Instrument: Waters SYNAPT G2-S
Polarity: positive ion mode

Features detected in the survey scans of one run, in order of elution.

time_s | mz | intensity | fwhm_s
557 | 243.183 | 1.9e3 | 4
579 | 335.167 | 1.4e3 | 9
585 | 316.211 | 1.0e4 | 5
597 | 357.211 | 3.9e3 | 15
597 | 379.193 | 1.6e3 | 13
609 | 327.201 | 1.4e3 | 8
612 | 402.240 | 1.5e3 | 9
613 | 418.263 | 1.9e3 | 5
613 | 401.237 | 6.7e3 | 11
613 | 423.219 | 2.0e3 | 5
618 | 330.227 | 2.0e3 | 4
626 | 371.226 | 1.8e3 | 6
627 | 462.290 | 4.6e3 | 6
627 | 467.245 | 1.6e3 | 7
628 | 445.263 | 6.0e3 | 9
639 | 506.315 | 6.1e3 | 6
639 | 489.289 | 3.6e3 | 7
640 | 432.279 | 1.5e3 | 3
640 | 415.253 | 1.5e3 | 4
650 | 550.341 | 5.0e3 | 7
652 | 533.315 | 1.6e3 | 6
653 | 476.305 | 1.9e3 | 5
660 | 594.367 | 3.1e3 | 6
662 | 181.170 | 1.4e3 | 8
662 | 520.331 | 1.5e3 | 5
669 | 638.394 | 1.5e3 | 5
671 | 780.928 | 1.7e3 | 7
672 | 430.242 | 3.3e3 | 4
673 | 733.395 | 1.6e3 | 2
673 | 564.357 | 1.3e3 | 5
673 | 781.433 | 1.4e3 | 7
673 | 787.922 | 1.7e3 | 9
674 | 632.015 | 1.6e3 | 3
674 | 774.929 | 1.4e3 | 5
676 | 843.461 | 1.4e3 | 8
678 | 636.681 | 1.3e3 | 5
679 | 169.134 | 2.9e3 | 16
679 | 631.352 | 1.4e3 | 4
679 | 781.934 | 1.3e3 | 4
681 | 627.351 | 1.4e3 | 4
682 | 789.435 | 1.3e3 | 8
689 | 652.410 | 1.4e3 | 3
692 | 503.292 | 1.3e3 | 10
692 | 494.778 | 2.0e3 | 9
692 | 642.356 | 1.4e3 | 11
693 | 457.262 | 2.3e3 | 7
694 | 554.305 | 1.7e3 | 7
694 | 664.370 | 1.7e3 | 9
695 | 465.775 | 1.7e3 | 11
695 | 516.791 | 3.5e3 | 12
697 | 525.305 | 3.1e3 | 10
699 | 508.279 | 1.9e3 | 13
700 | 496.302 | 2.2e3 | 11
700 | 576.321 | 2.2e3 | 12
700 | 486.767 | 1.3e3 | 6
701 | 538.804 | 8.5e3 | 10
702 | 495.277 | 1.4e3 | 7
702 | 686.380 | 1.4e3 | 10
703 | 598.333 | 2.4e3 | 15
703 | 547.317 | 9.4e3 | 10
703 | 479.276 | 5.4e3 | 23
703 | 487.789 | 5.1e3 | 13
703 | 530.292 | 3.6e3 | 8
703 | 486.761 | 1.7e3 | 6
703 | 589.821 | 1.4e3 | 9
704 | 509.802 | 1.4e4 | 11
704 | 501.289 | 9.9e3 | 11
704 | 518.315 | 9.3e3 | 9
704 | 517.790 | 1.9e3 | 10
706 | 552.304 | 3.9e3 | 8
706 | 517.290 | 3.9e3 | 17
706 | 508.777 | 3.4e3 | 10
707 | 569.331 | 1.9e4 | 10
707 | 560.817 | 1.2e4 | 10
707 | 620.345 | 2.9e3 | 8
707 | 457.762 | 2.5e3 | 16
708 | 523.302 | 1.3e4 | 14
708 | 614.367 | 1.7e3 | 12
708 | 488.790 | 1.5e3 | 13
708 | 568.305 | 1.4e3 | 10
710 | 531.815 | 2.5e4 | 11
710 | 591.344 | 2.1e4 | 10
710 | 540.328 | 2.1e4 | 11
710 | 582.831 | 1.0e4 | 11
710 | 539.305 | 6.9e3 | 19
710 | 479.775 | 5.0e3 | 21
710 | 530.790 | 4.4e3 | 16
710 | 574.319 | 3.4e3 | 12
710 | 552.798 | 1.9e3 | 21
710 | 543.301 | 1.4e3 | 19
712 | 545.315 | 1.8e4 | 13
712 | 564.295 | 1.7e3 | 10
712 | 590.317 | 1.5e3 | 19
714 | 562.341 | 4.9e4 | 13
714 | 553.828 | 4.4e4 | 13
714 | 613.356 | 1.4e4 | 14
714 | 501.787 | 1.3e4 | 16
714 | 561.317 | 9.4e3 | 18
714 | 510.302 | 8.7e3 | 22
714 | 604.844 | 7.0e3 | 13
